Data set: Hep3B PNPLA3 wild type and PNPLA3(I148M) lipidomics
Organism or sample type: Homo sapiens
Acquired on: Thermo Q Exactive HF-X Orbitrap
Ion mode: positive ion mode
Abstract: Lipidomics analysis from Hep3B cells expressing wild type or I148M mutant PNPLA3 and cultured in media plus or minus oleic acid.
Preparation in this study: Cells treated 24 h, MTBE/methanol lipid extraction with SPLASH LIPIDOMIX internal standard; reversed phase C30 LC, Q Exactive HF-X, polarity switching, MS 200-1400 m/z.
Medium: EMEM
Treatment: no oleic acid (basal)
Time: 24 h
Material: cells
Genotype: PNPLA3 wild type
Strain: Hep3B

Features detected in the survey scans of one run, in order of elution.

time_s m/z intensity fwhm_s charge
593 816.5734 1.4e6 24 -
593 838.5572 1.2e6 9 1
593 923.4959 1.1e6 9 1
593 929.5120 8.0e5 8 -
595 764.5201 5.9e6 6 1
595 928.5914 2.6e6 8 1
595 651.5345 1.7e6 8 1
595 1669.0506 1.1e6 4 1
595 1619.0364 9.4e5 11 -
595 800.5887 8.4e5 13 -
596 911.5647 9.2e5 7 1
596 757.4907 6.7e5 10 -
596 536.5036 6.4e5 13 -
597 806.4960 2.4e6 9 1
597 702.5355 1.2e6 77 -
597 227.0701 9.0e5 265 -
597 794.5069 7.7e5 12 1
598 756.4746 1.5e6 13 1
598 814.5366 1.3e6 8 1
598 1518.0036 7.0e5 6 1
599 738.5310 3.8e6 4 1
599 721.5016 1.9e6 9 1
599 722.5325 1.4e6 11 1
599 743.4821 8.9e5 10 1
599 1568.0131 7.8e5 6 1
600 282.2788 7.2e5 14 -
600 720.4945 6.6e5 8 -
601 719.5703 3.3e6 9 1
601 879.5792 1.4e6 9 -
602 601.5178 2.3e6 11 -
602 573.4877 1.7e6 6 1
603 576.5060 2.4e6 21 1
603 722.5700 1.1e6 20 -
604 764.5465 2.2e6 7 1
604 1494.0524 1.4e6 8 1
604 686.5568 1.1e6 9 -
604 861.5473 8.3e5 9 -
604 770.5585 7.5e5 7 -
604 832.5104 1.2e6 7 -
604 571.4610 8.2e5 20 -
604 1528.0658 6.6e5 6 -
605 818.5081 4.7e6 13 -
605 715.5734 2.9e6 11 1
605 1472.0653 1.1e6 7 1
605 1564.0541 8.3e5 5 1
606 1582.0799 2.2e6 7 1
606 1590.0748 1.8e6 7 1
606 1181.3176 1.3e6 6 2
606 864.5076 1.3e6 11 -
606 800.0284 1.1e6 8 -
606 747.5181 1.0e6 13 -
606 1485.0686 9.3e5 6 -
607 836.5443 3.7e6 12 1
607 882.5988 3.1e6 12 1
607 824.5918 3.1e6 14 1
607 1536.1013 2.5e6 10 1
607 781.4474 1.6e6 13 2
607 870.5223 1.3e6 13 -
607 1572.0868 1.1e6 6 -
607 1192.3078 1.0e6 8 2
607 788.5479 9.8e5 4 -
607 771.5190 7.1e5 5 -
607 687.5615 7.0e5 6 -
607 833.5160 6.3e5 8 -
607 822.5245 5.8e5 11 -
608 774.2164 6.4e6 10 -
608 786.9687 6.0e6 8 -
608 775.2069 3.0e6 9 -
608 791.5431 2.7e6 6 2
608 1514.0434 1.2e6 7 -
608 788.9995 8.7e5 5 -
608 1516.0522 7.4e5 6 -
608 781.3771 6.9e5 7 -
608 802.5015 6.4e5 10 -
609 1586.1151 5.0e6 11 1
609 787.9835 2.9e6 11 -
609 1510.0837 2.0e6 10 1
609 799.5283 1.5e6 9 -
609 409.7536 1.4e6 11 2
609 803.0370 1.4e6 12 -
609 1541.0629 1.2e6 7 -
609 781.1532 9.8e5 9 -
609 786.5582 8.4e5 10 -
610 819.5120 2.4e6 14 1
610 1498.0863 2.3e6 9 1
610 1566.0672 1.1e6 10 -
610 813.3057 1.0e6 12 -
610 1589.1273 1.0e6 10 -
610 756.5945 8.5e5 4 -
610 302.7901 7.8e5 29 -
610 776.1982 6.8e5 7 -
611 721.5479 2.9e6 28 -
611 1006.6699 1.9e6 6 1
611 520.5085 1.7e6 10 -
611 780.3739 1.3e6 15 -
611 1529.0757 1.1e6 12 -
612 1041.7022 3.1e6 8 1
612 214.3639 2.2e6 13 -
612 1046.6578 2.1e6 9 1
612 719.5026 7.5e5 15 -
613 1588.1246 2.5e6 9 -
613 723.5147 1.2e6 9 -
613 613.5207 5.9e5 4 -
613 852.5581 1.5e6 5 -
614 1541.0433 1.5e6 4 -
614 914.5741 1.3e6 3 -
614 787.5294 1.2e6 7 -
614 844.5262 9.9e5 13 1
614 637.5195 9.5e5 3 -
614 201.6387 7.6e5 11 -
614 684.6118 6.7e5 5 -
614 201.6433 6.4e5 8 -
614 723.5990 5.7e5 7 -
615 806.4812 2.1e6 11 1
615 1456.0373 2.1e6 8 1
615 1468.0409 1.2e6 9 -
615 752.5572 1.0e6 10 -
615 524.5038 9.9e5 10 -
615 672.5241 8.6e5 25 -
615 835.5344 8.3e5 8 -
616 799.9157 1.0e6 12 -
616 733.6673 6.6e5 5 -
617 570.5468 4.9e6 6 1
617 847.6014 3.5e6 6 1
617 665.5311 1.0e6 16 -
617 1542.0581 9.1e5 14 -
617 571.4609 7.4e5 21 -
617 1568.0700 7.0e5 7 -
618 1544.0695 5.4e6 11 1
618 840.5752 5.3e6 6 1
618 760.4868 5.1e6 5 1
618 385.2734 2.7e6 8 1
618 341.3049 2.3e6 8 -
618 1494.0551 2.2e6 11 1
618 1487.0299 1.6e6 8 1
618 823.5484 1.5e6 6 1
618 744.4097 1.4e6 6 1
618 1469.0421 1.2e6 6 -
618 577.5170 9.5e5 8 -
618 1497.9963 8.8e5 7 1
618 659.5113 7.1e5 20 -
619 738.4444 1.8e6 5 -
619 214.3647 1.8e6 8 -
619 732.6732 1.4e6 8 -
619 1522.0740 1.3e6 11 -
620 866.5898 2.9e6 7 1
620 367.3205 1.6e6 7 -
620 1570.0838 1.5e6 11 1
620 756.4740 9.7e5 13 -
620 849.5564 9.4e5 17 -
620 776.4600 9.0e5 6 -
620 676.4909 2.5e6 9 1
620 664.5265 2.2e6 18 -
620 1547.0820 1.7e6 14 1
620 771.5149 1.5e6 10 1
620 762.5089 1.1e6 13 -
620 802.4728 8.2e5 8 -
621 759.5626 4.2e6 12 -
622 767.5633 6.5e6 12 -
622 1521.0695 2.8e6 14 -
622 1513.0428 2.7e6 10 1
622 1482.0526 1.7e6 12 1
622 563.5033 9.3e5 6 -
622 527.4341 5.9e5 12 -
622 246.1009 5.8e5 8 -
623 861.5476 4.0e6 7 1
623 1625.0609 1.2e6 6 1
623 723.6023 1.0e6 12 -
623 770.7397 9.5e5 9 -
623 604.5365 8.8e5 15 -
623 1551.0242 8.7e5 4 -
623 758.3802 7.3e5 11 -
623 686.5928 7.0e5 7 -
623 666.6021 6.5e5 16 -
624 786.5016 5.6e6 8 1
624 708.6095 1.5e6 13 -
624 1508.0675 1.1e6 8 1
624 868.6030 7.3e5 16 -
624 730.5770 6.0e5 6 -
626 1539.0613 3.9e6 9 1
626 1649.0641 1.1e6 6 1
626 600.4672 1.1e6 22 -
626 589.5187 9.3e5 10 -
626 723.5733 6.0e5 10 -
626 826.5993 5.9e5 11 -
627 627.5340 6.2e6 10 1
627 822.5272 4.7e6 9 1
627 885.5485 4.6e6 6 1
627 729.6611 3.4e6 13 1
627 887.5626 3.3e6 9 1
627 492.4771 3.0e6 7 1
627 510.4877 2.6e6 7 1
627 907.5316 1.1e6 4 -
627 651.5348 1.1e6 9 -
627 532.4699 9.4e5 4 -
627 699.6036 8.5e5 24 -
627 800.5902 7.0e5 11 -
627 384.3256 6.8e5 13 -
627 561.4874 5.6e5 7 -
628 928.5916 1.8e6 8 1
